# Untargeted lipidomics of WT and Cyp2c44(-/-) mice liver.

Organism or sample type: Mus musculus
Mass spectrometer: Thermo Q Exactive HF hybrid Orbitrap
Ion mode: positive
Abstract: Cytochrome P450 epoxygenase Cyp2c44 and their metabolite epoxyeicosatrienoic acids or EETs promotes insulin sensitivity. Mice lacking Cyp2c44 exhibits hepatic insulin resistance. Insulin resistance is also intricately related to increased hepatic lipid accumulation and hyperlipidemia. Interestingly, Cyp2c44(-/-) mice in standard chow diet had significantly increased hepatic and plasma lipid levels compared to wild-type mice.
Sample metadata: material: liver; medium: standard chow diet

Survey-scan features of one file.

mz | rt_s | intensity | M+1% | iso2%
648.557 | 542 | 9.2e6 | 42 | -
822.638 | 542 | 8.0e6 | 53 | -
618.582 | 542 | 7.7e6 | 37 | 10
976.760 | 542 | 1.6e6 | 59 | -
758.224 | 542 | 1.5e6 | - | -
1539.218 | 542 | 1.4e6 | - | -
548.539 | 542 | 7.3e6 | 44 | -
644.598 | 542 | 6.2e6 | 42 | 12
764.641 | 542 | 2.8e6 | 45 | -
876.686 | 542 | 2.3e6 | 60 | -
574.555 | 542 | 2.1e6 | 44 | -
669.546 | 542 | 2.1e6 | - | -
794.645 | 542 | 1.8e6 | 56 | -
790.660 | 542 | 1.4e6 | 78 | -
257.226 | 542 | 1.2e6 | - | -
1265.841 | 542 | 1.1e6 | - | -
968.753 | 542 | 1.1e6 | - | -
1227.024 | 542 | 1.0e6 | - | -
738.734 | 542 | 9.4e5 | 64 | -
385.273 | 542 | 9.1e5 | - | -
555.477 | 543 | 6.8e6 | 50 | 9
756.635 | 543 | 5.9e6 | 56 | 14
734.740 | 543 | 3.1e6 | 55 | -
1046.787 | 543 | 3.0e6 | 60 | 22
537.466 | 543 | 2.8e6 | 38 | -
1062.782 | 543 | 2.6e6 | 65 | 29
944.756 | 543 | 2.4e6 | 60 | -
782.652 | 543 | 1.8e6 | 53 | -
858.682 | 543 | 1.4e6 | 50 | -
854.661 | 543 | 1.4e6 | - | -
900.732 | 543 | 1.2e6 | 64 | -
764.749 | 543 | 1.1e6 | - | -
299.258 | 543 | 9.9e5 | - | -
696.578 | 544 | 7.1e6 | 49 | 13
746.607 | 544 | 6.0e6 | 49 | -
798.599 | 544 | 5.4e6 | 62 | -
722.594 | 544 | 2.6e6 | 42 | -
618.546 | 544 | 2.1e6 | 42 | -
950.744 | 544 | 1.9e6 | 55 | -
572.525 | 544 | 1.3e6 | - | -
892.679 | 545 | 7.2e6 | 56 | 18
834.601 | 545 | 4.4e6 | 50 | -
567.477 | 545 | 3.5e6 | 44 | -
824.617 | 545 | 2.8e6 | 42 | -
808.667 | 545 | 2.4e6 | 56 | -
584.503 | 545 | 2.3e6 | 43 | -
549.465 | 545 | 1.6e6 | 44 | -
736.611 | 545 | 1.5e6 | 52 | 49
200.164 | 545 | 1.0e6 | - | -
1410.985 | 545 | 9.9e5 | 83 | -
1208.903 | 546 | 1.7e6 | 92 | 47
369.351 | 546 | 1.4e6 | - | -
584.560 | 546 | 1.2e6 | - | -
417.336 | 546 | 1.1e6 | - | -
643.487 | 546 | 9.8e5 | - | -
710.595 | 546 | 3.6e6 | 48 | -
808.619 | 546 | 2.7e6 | 55 | -
848.618 | 546 | 2.1e6 | - | -
694.707 | 546 | 2.1e6 | 43 | -
1043.780 | 546 | 2.0e6 | 85 | -
834.679 | 546 | 1.9e6 | 65 | -
672.592 | 546 | 1.6e6 | - | -
724.611 | 546 | 1.3e6 | - | -
918.741 | 546 | 1.0e6 | - | -
864.695 | 546 | 9.2e5 | - | -
646.578 | 547 | 7.5e6 | 49 | -
568.566 | 547 | 6.6e6 | 48 | -
632.599 | 547 | 6.1e6 | 42 | -
1203.026 | 547 | 6.1e6 | 76 | 36
764.523 | 547 | 5.1e6 | 44 | 20
606.582 | 547 | 5.0e6 | 41 | -
972.735 | 547 | 4.7e6 | 63 | -
803.666 | 547 | 4.4e6 | 49 | -
744.627 | 547 | 4.3e6 | 48 | -
920.756 | 547 | 2.9e6 | 74 | -
770.647 | 547 | 2.8e6 | 57 | -
926.746 | 547 | 2.5e6 | 76 | -
627.537 | 547 | 2.2e6 | 42 | -
792.782 | 547 | 2.1e6 | 60 | -
667.526 | 547 | 1.9e6 | - | -
946.770 | 547 | 1.5e6 | 70 | -
629.552 | 547 | 1.5e6 | 54 | -
283.206 | 547 | 1.4e6 | - | -
796.670 | 547 | 1.4e6 | - | -
378.212 | 547 | 1.2e6 | - | -
986.767 | 547 | 1.2e6 | 67 | -
647.669 | 547 | 1.1e6 | - | -
318.191 | 547 | 1.1e6 | - | -
984.752 | 547 | 1.1e6 | 93 | -
910.751 | 547 | 1.0e6 | 52 | -
970.769 | 547 | 9.9e5 | 75 | -
904.761 | 548 | 7.8e6 | 54 | 21
1308.111 | 548 | 6.5e6 | - | -
361.273 | 548 | 3.8e6 | - | -
928.762 | 548 | 3.8e6 | 67 | -
718.613 | 548 | 3.7e6 | 48 | -
930.778 | 548 | 3.6e6 | 54 | -
202.216 | 548 | 3.5e6 | - | -
952.759 | 548 | 3.4e6 | 67 | -
620.562 | 548 | 3.4e6 | - | -
700.590 | 548 | 3.1e6 | 52 | -
756.592 | 548 | 3.0e6 | 32 | -
287.237 | 548 | 2.5e6 | - | -
738.627 | 548 | 2.2e6 | - | -
978.774 | 548 | 1.7e6 | 66 | -
784.620 | 548 | 1.5e6 | - | -
958.750 | 548 | 1.5e6 | 49 | -
762.772 | 548 | 1.2e6 | - | -
876.730 | 548 | 1.1e6 | - | -
878.743 | 548 | 1.0e6 | 59 | -
204.158 | 548 | 9.6e5 | - | -
650.682 | 548 | 9.3e5 | - | -
1259.105 | 549 | 8.1e6 | - | -
580.566 | 549 | 7.3e6 | 36 | -
1153.011 | 549 | 4.5e6 | - | -
1179.025 | 549 | 3.9e6 | 99 | -
1285.115 | 549 | 3.2e6 | - | -
946.720 | 549 | 2.4e6 | - | -
301.216 | 549 | 2.2e6 | - | -
1159.001 | 549 | 1.7e6 | 77 | -
551.503 | 549 | 1.2e6 | - | -
551.482 | 550 | 7.5e6 | 42 | -
595.530 | 550 | 5.4e6 | 45 | -
819.461 | 550 | 3.5e6 | - | -
807.971 | 550 | 3.4e6 | - | -
621.544 | 550 | 3.4e6 | 49 | -
839.700 | 550 | 3.1e6 | - | -
602.516 | 550 | 1.7e6 | - | -
203.423 | 550 | 9.6e6 | - | -
819.696 | 550 | 8.6e6 | 52 | -
203.668 | 550 | 5.2e6 | - | -
203.674 | 550 | 5.1e6 | - | -
807.924 | 550 | 3.1e6 | - | -
819.510 | 550 | 2.8e6 | - | -
800.618 | 550 | 1.8e6 | - | -
300.993 | 550 | 1.6e6 | - | -
758.606 | 550 | 1.6e6 | - | -
774.603 | 553 | 7.2e6 | 45 | 11
792.680 | 553 | 1.1e6 | - | -
566.550 | 554 | 2.5e6 | - | -
783.219 | 554 | 2.3e6 | - | -
794.185 | 554 | 2.1e6 | - | -
918.692 | 554 | 1.9e6 | 76 | -
830.660 | 554 | 1.6e6 | - | -
878.696 | 554 | 9.2e5 | - | -
810.684 | 555 | 4.3e6 | 59 | 16
628.603 | 555 | 4.3e6 | 46 | -
676.588 | 555 | 3.5e6 | - | -
1019.777 | 555 | 1.7e6 | 64 | -
804.646 | 555 | 1.7e6 | 73 | -
748.587 | 555 | 1.4e6 | - | -
1045.794 | 555 | 1.2e6 | - | -
772.646 | 555 | 1.1e6 | - | -
809.653 | 555 | 1.0e6 | - | -
576.571 | 555 | 7.6e6 | 42 | -
714.604 | 555 | 6.8e6 | 52 | 22
672.594 | 555 | 5.5e6 | 42 | -
761.590 | 555 | 3.4e6 | - | -
852.685 | 555 | 3.0e6 | 57 | -
902.747 | 555 | 2.8e6 | - | -
856.678 | 555 | 2.4e6 | 64 | -
776.789 | 555 | 1.8e6 | 48 | -
678.604 | 555 | 1.5e6 | - | -
766.659 | 555 | 1.5e6 | 60 | -
746.629 | 555 | 1.4e6 | - | -
859.728 | 555 | 1.2e6 | - | -
922.769 | 555 | 1.2e6 | 59 | -
800.654 | 555 | 1.0e6 | - | -
791.687 | 556 | 9.5e6 | - | -
652.588 | 556 | 7.1e6 | 54 | 14
786.603 | 556 | 5.5e6 | - | -
1588.345 | 556 | 3.0e6 | 96 | 75
807.339 | 556 | 2.1e6 | - | -
952.760 | 556 | 2.0e6 | 72 | -
854.698 | 556 | 2.0e6 | 54 | -
718.600 | 556 | 1.7e6 | 56 | -
831.699 | 556 | 1.7e6 | 76 | -
847.666 | 556 | 1.6e6 | - | -
920.709 | 556 | 1.4e6 | - | -
692.582 | 556 | 1.4e6 | - | -
835.604 | 556 | 1.3e6 | - | -
1071.812 | 556 | 1.2e6 | 64 | -
600.557 | 556 | 1.1e6 | - | -
756.616 | 556 | 9.2e5 | - | -
807.372 | 557 | 3.1e6 | - | -
200.417 | 558 | 8.3e6 | 13 | -
894.695 | 558 | 8.3e6 | 63 | -
666.640 | 558 | 7.4e6 | 51 | -
200.423 | 558 | 6.2e6 | 13 | -
200.668 | 558 | 4.2e6 | - | -
200.674 | 558 | 3.0e6 | - | -
801.252 | 558 | 2.3e6 | - | -
823.669 | 558 | 1.5e6 | 60 | -
736.757 | 558 | 1.1e6 | - | -
758.607 | 559 | 2.5e6 | - | -
687.703 | 559 | 1.6e6 | 44 | -
660.629 | 559 | 1.2e6 | - | -
577.425 | 559 | 1.2e6 | - | -
812.613 | 559 | 1.0e6 | - | -
690.604 | 560 | 9.5e6 | 48 | -
616.604 | 560 | 8.1e6 | 50 | 9
640.623 | 560 | 8.0e6 | 44 | -
706.745 | 560 | 7.8e6 | 52 | 13
930.777 | 560 | 6.9e6 | 59 | -
596.598 | 560 | 5.2e6 | 42 | -
760.624 | 560 | 4.6e6 | 45 | -
202.216 | 560 | 4.3e6 | 14 | -
932.791 | 560 | 4.1e6 | 49 | -
910.751 | 560 | 3.6e6 | 60 | -
974.751 | 560 | 3.4e6 | 59 | 24
369.351 | 560 | 3.3e6 | 28 | -
960.765 | 560 | 3.1e6 | 71 | -
759.639 | 560 | 2.5e6 | - | -
954.775 | 560 | 2.5e6 | 60 | -
764.524 | 560 | 2.0e6 | 64 | -
792.556 | 560 | 2.0e6 | 58 | -
884.735 | 560 | 1.9e6 | 60 | -
903.750 | 560 | 1.9e6 | - | -
674.610 | 560 | 1.5e6 | 45 | -
1047.808 | 560 | 1.5e6 | - | -
429.372 | 560 | 1.4e6 | - | -
804.818 | 560 | 1.3e6 | 66 | -
834.828 | 560 | 1.3e6 | - | -
535.378 | 560 | 1.3e6 | - | -
680.481 | 560 | 1.3e6 | 44 | -
1030.787 | 560 | 1.3e6 | - | -
780.674 | 560 | 1.2e6 | - | -
908.734 | 560 | 1.1e6 | - | -
1012.782 | 560 | 9.7e5 | 88 | -
689.718 | 560 | 9.7e5 | - | -
694.598 | 560 | 9.3e6 | 49 | 17
590.587 | 560 | 8.7e6 | 51 | -
586.519 | 560 | 7.9e6 | 40 | -
770.631 | 560 | 7.3e6 | 50 | -
889.769 | 560 | 6.7e6 | - | -
698.609 | 560 | 6.4e6 | 50 | -
605.550 | 560 | 4.1e6 | 41 | -
934.751 | 560 | 3.5e6 | 65 | -
915.786 | 560 | 3.4e6 | - | -
880.760 | 560 | 3.1e6 | 53 | -
847.729 | 560 | 2.9e6 | 60 | -
579.534 | 560 | 2.6e6 | - | -
956.790 | 560 | 2.3e6 | 51 | -
768.556 | 560 | 2.3e6 | 45 | -
862.752 | 560 | 2.2e6 | - | -
878.747 | 560 | 2.2e6 | - | -
879.749 | 560 | 2.1e6 | - | -
648.594 | 560 | 1.9e6 | - | -
1014.795 | 560 | 1.7e6 | 63 | -
631.567 | 560 | 1.6e6 | - | -
734.608 | 560 | 1.6e6 | - | -
984.765 | 560 | 1.6e6 | 57 | -
853.731 | 560 | 1.4e6 | - | -
986.778 | 560 | 1.2e6 | 59 | -
367.321 | 560 | 1.1e6 | - | -
1228.914 | 560 | 1.1e6 | - | -
997.790 | 560 | 1.1e6 | 88 | -
722.609 | 560 | 1.1e6 | 54 | -
996.786 | 560 | 9.0e5 | - | -
341.305 | 561 | 3.3e6 | - | -
339.289 | 561 | 3.3e6 | - | -
598.577 | 561 | 2.1e6 | 34 | -
204.172 | 562 | 6.0e6 | - | -
809.968 | 562 | 3.8e6 | - | -
821.496 | 562 | 3.7e6 | - | -
203.927 | 563 | 8.2e6 | 13 | -
204.178 | 563 | 4.3e6 | - | -
816.130 | 563 | 3.6e6 | 53 | -
809.920 | 563 | 3.0e6 | - | -
821.546 | 563 | 2.6e6 | - | -
810.912 | 563 | 1.5e6 | - | -
1463.319 | 564 | 8.7e6 | 96 | -
726.640 | 564 | 1.6e6 | - | -
267.211 | 565 | 6.3e6 | 20 | -
784.646 | 565 | 6.2e6 | 50 | -
842.667 | 565 | 4.4e6 | 67 | -
773.653 | 565 | 4.1e6 | 50 | -
654.640 | 565 | 2.7e6 | 52 | -
856.714 | 565 | 2.1e6 | 48 | -
708.617 | 565 | 1.9e6 | 59 | -
837.679 | 565 | 1.9e6 | - | -
818.835 | 565 | 1.4e6 | - | -
1014.755 | 566 | 4.0e6 | 81 | -
880.763 | 566 | 1.9e6 | - | -
912.710 | 566 | 1.8e6 | 76 | -
1488.988 | 566 | 1.6e6 | 81 | -
949.784 | 566 | 1.4e6 | 69 | -
742.634 | 566 | 9.1e5 | - | -
886.752 | 567 | 7.7e6 | 60 | -
912.767 | 567 | 7.0e6 | 61 | -
746.630 | 567 | 3.3e6 | 49 | -
700.625 | 567 | 2.9e6 | 39 | -
1023.811 | 567 | 1.6e6 | 83 | -
861.742 | 567 | 1.5e6 | - | -
923.772 | 567 | 1.4e6 | 64 | -
622.334 | 567 | 1.3e6 | - | -
1438.970 | 567 | 1.3e6 | 98 | -
255.211 | 567 | 1.2e6 | - | -
860.738 | 567 | 1.2e6 | - | -
1049.828 | 567 | 1.1e6 | - | -
820.722 | 567 | 9.7e5 | - | -
804.685 | 568 | 5.6e6 | 47 | -
964.739 | 568 | 5.1e6 | 73 | -
932.792 | 568 | 4.5e6 | 61 | -
654.604 | 568 | 3.5e6 | 42 | -
778.803 | 568 | 2.1e6 | 61 | -
383.330 | 568 | 2.0e6 | - | -
680.619 | 568 | 1.6e6 | - | -
793.617 | 568 | 1.6e6 | 74 | -
869.726 | 568 | 1.5e6 | 72 | -
647.506 | 568 | 1.4e6 | - | -
597.490 | 568 | 1.1e6 | - | -
922.726 | 568 | 1.1e6 | - | -
628.586 | 568 | 1.1e6 | - | -
1447.963 | 568 | 1.1e6 | - | -
676.625 | 568 | 9.7e5 | 44 | -
914.725 | 569 | 8.9e6 | 68 | -
872.711 | 569 | 8.5e6 | 64 | 16
938.781 | 569 | 7.8e6 | 58 | 46
862.694 | 569 | 6.1e6 | 59 | -
202.216 | 569 | 4.3e6 | - | -
962.781 | 569 | 4.1e6 | 69 | -
810.663 | 569 | 3.9e6 | 57 | -
836.679 | 569 | 3.4e6 | - | -
964.794 | 569 | 3.0e6 | 59 | -
934.807 | 569 | 2.7e6 | 48 | -
1258.234 | 569 | 2.4e6 | - | -
938.725 | 569 | 2.0e6 | 77 | -
855.746 | 569 | 1.8e6 | 62 | -
958.750 | 569 | 1.8e6 | 80 | -
792.557 | 569 | 1.6e6 | - | -
730.613 | 569 | 1.5e6 | 57 | -
956.793 | 569 | 1.5e6 | - | -
876.878 | 569 | 1.4e6 | 54 | -
734.632 | 569 | 1.4e6 | 56 | -
982.806 | 569 | 1.2e6 | 58 | -
908.735 | 569 | 1.1e6 | - | -
980.792 | 569 | 1.1e6 | 66 | -
958.805 | 569 | 1.1e6 | 61 | -
1128.835 | 569 | 1.0e6 | 91 | -
702.640 | 569 | 1.0e6 | - | -
1212.919 | 569 | 1.0e6 | 66 | -
988.792 | 569 | 9.1e5 | 65 | -
888.710 | 569 | 9.7e6 | 68 | -
828.652 | 569 | 9.4e6 | 59 | 22
748.792 | 569 | 7.2e6 | 53 | 18
916.797 | 569 | 6.5e6 | 63 | -
447.346 | 569 | 6.2e6 | 35 | -
813.684 | 569 | 5.0e6 | 37 | -
429.372 | 569 | 4.7e6 | - | -
786.662 | 569 | 4.7e6 | - | -
369.351 | 569 | 3.8e6 | 31 | -
798.663 | 569 | 3.4e6 | 55 | -
864.766 | 569 | 2.8e6 | 71 | -
748.646 | 569 | 2.5e6 | 48 | -
626.637 | 569 | 2.5e6 | - | -
283.206 | 569 | 2.4e6 | 21 | -
764.525 | 569 | 2.3e6 | - | -
898.722 | 569 | 2.0e6 | 57 | -
557.456 | 569 | 1.9e6 | 38 | -
214.089 | 569 | 1.8e6 | - | -
824.679 | 569 | 1.6e6 | 69 | -
555.440 | 569 | 1.5e6 | 43 | -
1452.987 | 569 | 1.5e6 | - | -
644.635 | 569 | 1.5e6 | - | -
698.610 | 569 | 1.4e6 | - | -
850.692 | 569 | 1.4e6 | - | -
876.711 | 569 | 1.3e6 | 52 | -
729.749 | 569 | 1.2e6 | - | -
999.806 | 569 | 1.1e6 | 57 | -
826.719 | 569 | 1.1e6 | - | -
694.635 | 570 | 7.3e6 | 46 | -
760.646 | 570 | 6.2e6 | 56 | -
696.616 | 570 | 2.7e6 | - | -
902.725 | 570 | 2.1e6 | 57 | -
573.452 | 570 | 1.8e6 | 45 | -
1260.245 | 570 | 1.8e6 | - | -
671.576 | 570 | 1.1e6 | 50 | -
718.635 | 570 | 9.5e5 | - | -
1440.987 | 571 | 8.8e6 | 87 | 40
678.640 | 571 | 3.2e6 | 47 | -
1043.787 | 571 | 2.7e6 | - | -
607.566 | 571 | 1.8e6 | - | -
642.604 | 572 | 7.8e6 | 50 | -
843.733 | 572 | 6.2e6 | 59 | 21
1016.771 | 572 | 5.8e6 | 74 | -
1449.975 | 572 | 4.4e6 | 94 | -
609.582 | 572 | 1.3e6 | - | -
268.136 | 572 | 8.7e6 | - | -
626.609 | 572 | 2.0e6 | 49 | -
200.151 | 572 | 1.3e6 | - | -
254.203 | 572 | 1.1e6 | - | -
270.322 | 573 | 8.0e6 | - | -
268.128 | 573 | 7.8e6 | - | -
227.179 | 573 | 6.2e6 | 15 | -
270.331 | 573 | 6.0e6 | - | -
793.688 | 573 | 4.3e6 | 55 | 20
214.171 | 573 | 3.1e6 | - | -
367.336 | 573 | 2.2e6 | - | -
241.194 | 573 | 1.3e6 | - | -
